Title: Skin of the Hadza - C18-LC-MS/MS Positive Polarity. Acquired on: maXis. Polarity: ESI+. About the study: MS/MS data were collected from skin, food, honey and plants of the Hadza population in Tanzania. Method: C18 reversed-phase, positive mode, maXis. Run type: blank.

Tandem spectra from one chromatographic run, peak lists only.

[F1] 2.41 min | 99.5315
87.007 / 52
88.023 / 53
90.009 / 34
94.990 / 46
96.006 / 50
97.032 / 100

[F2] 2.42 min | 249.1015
128.064 / 47
129.126 / 43
131.017 / 50
139.033 / 45
139.981 / 46
149.027 / 45
162.105 / 43
170.043 / 57
177.072 / 58
187.145 / 55
191.022 / 45
216.088 / 67
219.171 / 50
221.103 / 52
225.094 / 100
226.092 / 44
230.092 / 44
232.081 / 51

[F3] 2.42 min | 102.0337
79.017 / 31
82.023 / 3
82.038 / 3
88.023 / 100
97.026 / 32
99.904 / 3

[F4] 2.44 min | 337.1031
152.044 / 30
168.002 / 33
173.052 / 27
190.108 / 32
209.118 / 32
229.084 / 30
230.076 / 26
233.007 / 28
262.144 / 42
275.967 / 27
280.148 / 31
303.078 / 32
308.885 / 38
309.024 / 46
309.165 / 30
310.054 / 28
311.038 / 27
337.106 / 100

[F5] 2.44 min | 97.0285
86.505 / 100

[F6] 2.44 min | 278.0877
138.951 / 38
148.969 / 35
152.036 / 36
152.074 / 41
167.978 / 84
192.098 / 38
214.091 / 38
216.091 / 100
225.095 / 95
249.101 / 50
251.090 / 38
253.190 / 49
255.040 / 53
255.067 / 43
255.994 / 40
257.038 / 36
257.070 / 44
271.026 / 40

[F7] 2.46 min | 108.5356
86.005 / 74
87.003 / 100
90.949 / 38
96.007 / 79
97.028 / 63
106.032 / 72

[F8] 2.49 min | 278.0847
160.083 / 36
177.069 / 40
179.112 / 35
186.072 / 40
193.049 / 39
216.092 / 95
219.049 / 89
222.153 / 35
225.092 / 87
228.907 / 34
237.061 / 60
238.032 / 38
242.034 / 39
254.935 / 39
255.046 / 100
255.070 / 44
267.034 / 49
267.102 / 37

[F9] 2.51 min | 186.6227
102.052 / 28
111.117 / 19
120.061 / 18
124.007 / 21
126.059 / 21
127.056 / 22
129.066 / 16
133.018 / 20
135.067 / 16
144.004 / 19
146.030 / 29
163.030 / 17
166.111 / 16
175.090 / 17
175.117 / 41
178.020 / 16
184.084 / 21
184.124 / 100

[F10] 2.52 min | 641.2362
215.002 / 52
267.030 / 52
289.080 / 89
291.012 / 51
303.062 / 100
321.069 / 50
335.015 / 50
347.995 / 50
381.192 / 56
389.953 / 57
428.027 / 84
436.966 / 51
495.113 / 51
513.065 / 56
533.986 / 54
552.086 / 59
570.142 / 66
571.620 / 58

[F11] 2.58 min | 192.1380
91.055 / 7
107.962 / 5
116.965 / 5
118.965 / 7
119.050 / 31
120.050 / 7
123.079 / 6
136.945 / 6
141.979 / 10
151.951 / 7
167.978 / 24
169.025 / 6
169.971 / 6
170.815 / 6
173.029 / 6
173.094 / 6
175.100 / 6
192.139 / 100

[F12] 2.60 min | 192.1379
88.045 / 4
92.062 / 5
107.964 / 3
116.963 / 3
119.049 / 26
130.879 / 5
139.983 / 4
140.989 / 3
149.109 / 3
149.965 / 7
151.046 / 3
164.942 / 4
167.975 / 25
168.978 / 6
169.076 / 3
169.972 / 6
173.005 / 3
192.138 / 100

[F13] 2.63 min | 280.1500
128.017 / 40
131.017 / 39
185.089 / 41
207.043 / 40
216.088 / 74
219.044 / 35
221.120 / 36
225.055 / 33
225.096 / 39
225.141 / 31
238.078 / 36
240.067 / 35
242.021 / 32
251.078 / 32
255.300 / 46
256.077 / 35
261.099 / 34
280.149 / 100

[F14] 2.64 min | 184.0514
97.968 / 88
122.008 / 81
122.040 / 50
131.023 / 66
134.018 / 50
139.082 / 53
141.955 / 100
143.971 / 51
144.000 / 55
153.071 / 52
159.971 / 62
161.041 / 57
162.069 / 50
164.038 / 58
164.991 / 50
170.034 / 50
180.023 / 53
182.053 / 49

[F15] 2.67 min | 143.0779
80.941 / 43
81.006 / 47
84.960 / 100
97.024 / 35
97.991 / 40
102.008 / 49
102.976 / 40
113.965 / 61
123.068 / 31
125.990 / 64
128.035 / 29
130.993 / 13
131.971 / 31
132.073 / 65
133.099 / 18
140.981 / 31
141.017 / 32
143.077 / 97

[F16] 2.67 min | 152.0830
95.048 / 45
95.066 / 43
97.024 / 44
97.986 / 36
98.968 / 33
105.034 / 52
107.100 / 36
109.101 / 39
110.054 / 15
127.074 / 41
134.110 / 49
135.095 / 23
141.076 / 46
143.078 / 39
145.061 / 50
150.073 / 100

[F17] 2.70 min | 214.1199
123.042 / 56
144.000 / 49
148.031 / 62
162.008 / 70
172.104 / 67
178.017 / 56
184.049 / 77
185.054 / 54
186.963 / 45
194.056 / 58
194.998 / 48
195.102 / 59
195.135 / 54
196.131 / 55
197.121 / 54
201.031 / 60
201.073 / 67
214.119 / 100

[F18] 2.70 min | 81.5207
79.014 / 100

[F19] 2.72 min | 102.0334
79.017 / 77
88.023 / 100
97.029 / 31
100.029 / 13

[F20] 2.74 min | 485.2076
101.058 / 13
110.871 / 12
160.980 / 14
172.096 / 51
178.936 / 16
209.062 / 13
228.078 / 13
254.100 / 100
255.105 / 33
256.097 / 14
259.089 / 14
267.008 / 15
295.190 / 13
304.072 / 14
340.947 / 12
429.119 / 12
459.041 / 13
467.188 / 25

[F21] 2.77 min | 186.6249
93.041 / 37
101.969 / 38
111.057 / 52
111.116 / 38
115.010 / 42
120.001 / 48
122.015 / 48
129.128 / 53
135.067 / 47
140.986 / 40
159.965 / 47
160.970 / 39
163.119 / 36
168.005 / 52
168.080 / 47
175.115 / 52
184.120 / 100
185.089 / 39

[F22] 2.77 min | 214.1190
83.084 / 49
84.955 / 21
122.011 / 34
126.991 / 40
141.967 / 26
156.069 / 29
160.056 / 59
162.003 / 39
168.993 / 28
170.037 / 29
178.995 / 35
184.119 / 54
190.967 / 28
191.000 / 32
191.932 / 45
201.087 / 56
207.083 / 43
214.122 / 100

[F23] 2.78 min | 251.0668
99.045 / 33
110.955 / 24
122.033 / 28
139.039 / 67
147.048 / 32
163.063 / 26
175.111 / 28
185.011 / 28
189.048 / 28
201.062 / 26
209.156 / 28
218.086 / 31
223.014 / 26
227.097 / 28
229.081 / 25
237.888 / 27
243.943 / 29
251.066 / 100

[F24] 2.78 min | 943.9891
309.021 / 22
409.862 / 20
480.229 / 27
520.332 / 20
522.511 / 22
540.289 / 23
572.366 / 19
600.583 / 19
628.572 / 18
638.164 / 23
702.052 / 24
703.106 / 24
771.586 / 21
802.001 / 18
815.139 / 23
887.389 / 20
911.436 / 20
943.991 / 100

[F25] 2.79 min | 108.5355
86.005 / 91
86.023 / 23
87.010 / 82
96.010 / 75
96.033 / 91
98.013 / 91
106.034 / 100

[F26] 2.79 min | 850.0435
237.953 / 29
320.054 / 27
322.042 / 25
388.897 / 26
432.948 / 27
440.965 / 26
457.406 / 26
523.093 / 26
544.920 / 28
573.955 / 28
613.156 / 27
645.316 / 34
675.994 / 42
700.120 / 26
755.140 / 44
756.277 / 29
807.999 / 100
809.006 / 37

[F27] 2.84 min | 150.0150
88.012 / 23
105.961 / 100
113.959 / 14
114.112 / 33
132.003 / 80
138.050 / 55
146.030 / 42
150.012 / 46

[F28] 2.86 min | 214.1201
90.902 / 30
100.075 / 26
113.101 / 46
121.027 / 31
125.990 / 29
143.997 / 41
148.029 / 46
160.995 / 27
161.033 / 49
169.118 / 27
173.149 / 40
185.988 / 39
189.963 / 31
190.981 / 39
192.120 / 36
198.953 / 59
204.053 / 43
214.119 / 100

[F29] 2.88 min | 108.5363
90.124 / 3
96.006 / 31
97.032 / 31
97.515 / 55
98.514 / 100

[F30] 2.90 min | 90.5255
79.019 / 75
87.005 / 35
87.987 / 31
88.023 / 100

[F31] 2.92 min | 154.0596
97.990 / 12
104.013 / 8
107.001 / 9
111.059 / 11
113.963 / 9
115.999 / 9
120.062 / 12
121.045 / 9
127.037 / 26
128.037 / 11
134.073 / 8
136.079 / 8
141.074 / 8
143.078 / 20
144.086 / 12
151.035 / 14
152.080 / 10
154.060 / 100

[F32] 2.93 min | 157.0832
98.000 / 30
106.995 / 32
120.911 / 38
130.999 / 39
133.021 / 16
134.066 / 46
135.065 / 26
135.988 / 33
140.118 / 40
143.076 / 35
149.968 / 27
157.083 / 100

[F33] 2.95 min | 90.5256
79.019 / 48
81.330 / 16
85.519 / 41
87.003 / 35
88.023 / 100
90.525 / 82

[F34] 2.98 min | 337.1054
111.120 / 31
172.094 / 26
188.012 / 43
222.015 / 39
225.029 / 28
229.085 / 31
233.989 / 36
243.109 / 27
252.075 / 27
257.278 / 29
263.922 / 27
271.039 / 32
279.055 / 27
280.115 / 34
290.933 / 35
295.064 / 43
309.023 / 46
337.109 / 100

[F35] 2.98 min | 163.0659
84.961 / 26
107.071 / 47
121.970 / 26
122.969 / 35
125.987 / 21
131.973 / 33
134.069 / 47
138.060 / 19
139.984 / 100
140.979 / 27
141.078 / 34
141.975 / 30
142.015 / 36
150.056 / 33
152.081 / 42
153.123 / 24
154.067 / 33
154.988 / 25

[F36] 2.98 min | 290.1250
101.058 / 25
160.084 / 33
161.061 / 83
179.073 / 100
180.079 / 26
186.086 / 31
191.025 / 31
220.072 / 37
229.086 / 84
249.102 / 92
250.120 / 54
251.072 / 28
256.934 / 27
257.058 / 25
267.108 / 48
270.062 / 29
285.041 / 25
290.128 / 27

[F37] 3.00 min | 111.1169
79.021 / 54
87.002 / 11
88.019 / 12
97.026 / 50
99.013 / 41
109.034 / 52
111.119 / 100

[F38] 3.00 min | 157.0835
78.950 / 10
96.938 / 25
100.902 / 14
106.993 / 15
110.075 / 14
116.977 / 21
117.060 / 27
123.037 / 23
123.834 / 2
125.005 / 38
130.086 / 14
157.082 / 100

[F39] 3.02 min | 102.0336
79.018 / 41
79.944 / 3
80.017 / 7
84.961 / 6
88.023 / 100
88.868 / 2
91.027 / 8
92.014 / 5
97.029 / 34
97.952 / 5
98.027 / 15
98.897 / 3
100.041 / 3

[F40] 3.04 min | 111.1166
87.003 / 23
88.023 / 21
92.859 / 30
97.031 / 26
99.016 / 55
100.027 / 29
106.033 / 30
111.116 / 100

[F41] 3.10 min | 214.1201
80.950 / 57
91.032 / 73
125.984 / 100
130.086 / 39
140.047 / 39
143.997 / 43
150.057 / 66
151.978 / 78
157.084 / 41
167.014 / 61
172.955 / 48
185.027 / 41
188.046 / 76
190.958 / 41
201.059 / 50
204.121 / 55
209.079 / 68
214.119 / 92

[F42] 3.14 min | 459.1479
172.097 / 8
181.049 / 30
192.142 / 9
213.010 / 8
240.082 / 12
241.067 / 100
242.073 / 20
303.049 / 9
307.047 / 9
310.029 / 12
313.167 / 9
314.131 / 9
327.118 / 8
341.204 / 8
400.227 / 8
424.948 / 8
428.398 / 10
457.339 / 9

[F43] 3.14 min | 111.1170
88.021 / 81
96.006 / 52
96.900 / 5
97.026 / 64
106.032 / 84
111.117 / 100

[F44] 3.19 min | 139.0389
95.085 / 21
96.996 / 9
98.974 / 23
102.968 / 20
121.027 / 100
121.971 / 10
122.026 / 23
126.971 / 19
139.038 / 100

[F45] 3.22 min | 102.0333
79.018 / 48
84.963 / 23
88.020 / 100
91.941 / 16
97.028 / 21
100.030 / 15

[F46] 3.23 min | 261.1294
98.976 / 19
117.057 / 29
119.047 / 21
121.027 / 43
126.061 / 20
134.988 / 22
139.039 / 17
159.064 / 25
162.007 / 19
175.116 / 23
196.097 / 24
201.138 / 21
203.033 / 17
234.071 / 19
239.169 / 20
249.075 / 20
257.099 / 24
261.129 / 100

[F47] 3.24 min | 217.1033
107.091 / 28
111.045 / 19
119.051 / 21
125.020 / 27
126.904 / 26
129.065 / 22
133.926 / 22
144.064 / 21
151.971 / 29
157.960 / 19
158.080 / 23
162.077 / 36
170.039 / 22
176.102 / 22
186.072 / 20
194.946 / 33
209.067 / 25
217.106 / 100

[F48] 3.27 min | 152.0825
86.990 / 63
97.992 / 47
101.042 / 76
111.036 / 56
128.019 / 69
129.027 / 59
130.038 / 89
132.025 / 61
132.069 / 67
135.099 / 75
139.005 / 53
141.075 / 25
141.125 / 29
143.080 / 100
146.032 / 45
152.081 / 87

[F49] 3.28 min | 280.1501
98.976 / 25
105.038 / 28
125.125 / 23
136.069 / 23
160.932 / 30
161.051 / 33
170.031 / 33
178.995 / 26
203.096 / 29
204.107 / 26
209.019 / 31
216.091 / 41
225.096 / 100
226.020 / 24
256.051 / 30
257.035 / 24
275.931 / 29
280.150 / 31

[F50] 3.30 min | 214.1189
102.140 / 63
122.007 / 58
125.983 / 58
126.980 / 42
129.043 / 62
133.923 / 48
143.995 / 100
145.003 / 44
159.064 / 42
180.100 / 48
184.117 / 66
189.046 / 47
190.980 / 51
191.107 / 67
192.105 / 61
196.956 / 46
200.102 / 43
214.121 / 69

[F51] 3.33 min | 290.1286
84.963 / 73
87.061 / 64
161.060 / 100
162.009 / 62
163.007 / 57
179.070 / 83
195.992 / 58
205.156 / 66
216.091 / 62
217.087 / 55
229.112 / 52
231.097 / 50
237.083 / 54
249.101 / 78
250.107 / 48
250.763 / 61
266.088 / 64
272.957 / 51

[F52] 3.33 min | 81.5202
78.386 / 100

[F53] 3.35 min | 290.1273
130.949 / 41
134.066 / 43
141.955 / 41
161.059 / 56
167.073 / 58
176.995 / 45
179.069 / 77
180.012 / 46
185.084 / 74
214.135 / 52
221.035 / 45
229.084 / 55
248.072 / 93
249.104 / 67
259.022 / 49
267.070 / 64
267.110 / 100
285.043 / 43

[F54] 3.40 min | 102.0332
79.019 / 64
84.958 / 100
88.022 / 82
97.030 / 92
100.023 / 74

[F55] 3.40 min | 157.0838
113.942 / 20
115.959 / 14
116.976 / 17
117.053 / 22
139.963 / 24
145.075 / 26
147.065 / 6
157.083 / 100

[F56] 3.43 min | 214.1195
97.990 / 46
108.077 / 36
115.999 / 40
122.029 / 33
125.987 / 56
129.065 / 29
131.931 / 49
143.993 / 44
152.928 / 26
157.084 / 36
187.055 / 31
190.994 / 38
198.107 / 33
199.076 / 48
201.934 / 44
202.033 / 48
203.100 / 38
214.119 / 100

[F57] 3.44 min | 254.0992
99.115 / 19
133.080 / 17
161.096 / 19
163.925 / 20
172.095 / 67
172.131 / 18
173.102 / 20
179.975 / 19
189.059 / 22
192.051 / 20
194.943 / 21
213.974 / 16
226.124 / 21
229.997 / 19
231.105 / 24
232.143 / 24
247.931 / 17
254.098 / 100

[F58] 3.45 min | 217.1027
87.042 / 29
99.077 / 31
141.000 / 19
151.041 / 21
152.034 / 33
155.104 / 22
156.074 / 30
162.006 / 23
173.987 / 36
183.063 / 37
184.127 / 42
194.943 / 24
196.050 / 30
196.132 / 19
198.992 / 16
201.149 / 23
208.875 / 32
217.105 / 100

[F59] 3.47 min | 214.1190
84.960 / 50
97.990 / 57
116.001 / 52
125.985 / 54
126.982 / 32
144.004 / 55
149.048 / 50
155.109 / 54
157.096 / 57
159.988 / 42
167.971 / 46
176.989 / 42
183.034 / 31
183.152 / 30
193.118 / 100
197.101 / 42
202.137 / 45
210.129 / 42

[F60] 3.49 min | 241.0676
95.085 / 28
153.056 / 31
156.140 / 26
162.987 / 18
181.040 / 20
181.940 / 6
183.145 / 54
194.971 / 32
203.091 / 19
210.034 / 26
211.093 / 34
211.125 / 25
217.956 / 18
223.016 / 19
228.041 / 31
237.113 / 21
237.885 / 21
241.066 / 100

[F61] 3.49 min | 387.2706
111.118 / 30
139.038 / 33
155.144 / 26
167.040 / 28
199.127 / 35
205.130 / 100
223.013 / 45
229.089 / 45
259.040 / 26
282.088 / 38
314.078 / 39
320.029 / 35
341.075 / 27
341.119 / 27
352.112 / 31
365.116 / 35
365.203 / 31
385.196 / 30

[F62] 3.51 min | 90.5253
79.017 / 47
82.025 / 5
88.022 / 100
89.022 / 36

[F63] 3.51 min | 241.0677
117.089 / 53
156.138 / 63
172.098 / 65
181.040 / 43
181.970 / 45
183.071 / 61
183.151 / 100
197.103 / 50
199.135 / 60
199.986 / 60
200.999 / 57
203.091 / 49
204.106 / 55
207.231 / 55
212.998 / 60
225.147 / 74
229.099 / 48
241.071 / 54

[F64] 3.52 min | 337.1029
105.029 / 25
123.116 / 22
199.132 / 21
207.022 / 21
207.065 / 24
210.011 / 20
216.114 / 26
227.126 / 29
229.084 / 21
241.965 / 19
255.030 / 19
255.148 / 29
273.916 / 23
282.147 / 24
285.064 / 26
294.308 / 23
335.174 / 27
337.104 / 100

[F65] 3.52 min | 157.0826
87.042 / 31
97.006 / 37
98.984 / 22
106.986 / 21
134.063 / 29
136.984 / 26
138.031 / 29
139.960 / 28
146.083 / 40
157.083 / 100

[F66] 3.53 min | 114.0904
100.031 / 6
104.012 / 11
114.090 / 100

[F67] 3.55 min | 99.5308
87.006 / 100
87.070 / 22
88.021 / 24
88.101 / 13
90.949 / 63
97.028 / 68

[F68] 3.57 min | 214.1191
99.081 / 57
113.965 / 55
119.049 / 41
125.987 / 52
139.026 / 75
143.999 / 100
148.035 / 50
149.933 / 55
162.006 / 49
167.088 / 34
170.135 / 21
171.994 / 47
192.947 / 48
193.055 / 47
197.112 / 39
199.037 / 79
210.989 / 44
214.120 / 58

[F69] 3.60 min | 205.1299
93.050 / 24
101.058 / 23
129.069 / 19
141.981 / 20
142.009 / 23
145.108 / 18
145.929 / 25
149.097 / 29
153.979 / 27
160.995 / 30
162.008 / 20
169.063 / 28
175.121 / 24
176.093 / 21
181.954 / 18
184.126 / 58
203.045 / 20
205.127 / 100

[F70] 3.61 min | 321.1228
81.956 / 33
100.120 / 42
114.088 / 31
129.096 / 38
132.000 / 39
171.129 / 31
175.983 / 36
208.056 / 35
217.953 / 37
229.081 / 100
232.085 / 33
242.021 / 35
243.148 / 36
275.141 / 31
281.960 / 58
284.091 / 35
285.048 / 33
319.069 / 31

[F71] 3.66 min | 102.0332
75.010 / 18
79.016 / 74
84.959 / 4
88.023 / 100
88.108 / 3
91.028 / 17
92.012 / 16
97.027 / 49
98.033 / 15
100.029 / 17

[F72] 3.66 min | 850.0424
191.040 / 51
229.102 / 43
250.913 / 36
251.026 / 45
252.029 / 44
299.113 / 38
355.998 / 38
369.914 / 41
584.087 / 50
621.373 / 36
636.095 / 52
639.494 / 42
663.696 / 42
670.443 / 43
727.719 / 37
776.890 / 40
808.006 / 100
809.035 / 35

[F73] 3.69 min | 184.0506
97.992 / 46
122.013 / 48
123.083 / 52
131.017 / 96
137.054 / 62
140.021 / 54
143.998 / 51
145.006 / 46
151.072 / 51
154.975 / 52
156.136 / 53
160.976 / 58
161.037 / 100
163.116 / 45
164.026 / 47
164.054 / 50
173.044 / 89
182.050 / 61

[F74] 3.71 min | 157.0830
112.991 / 37
121.031 / 27
125.007 / 31
126.980 / 26
135.034 / 44
143.001 / 30
157.084 / 100
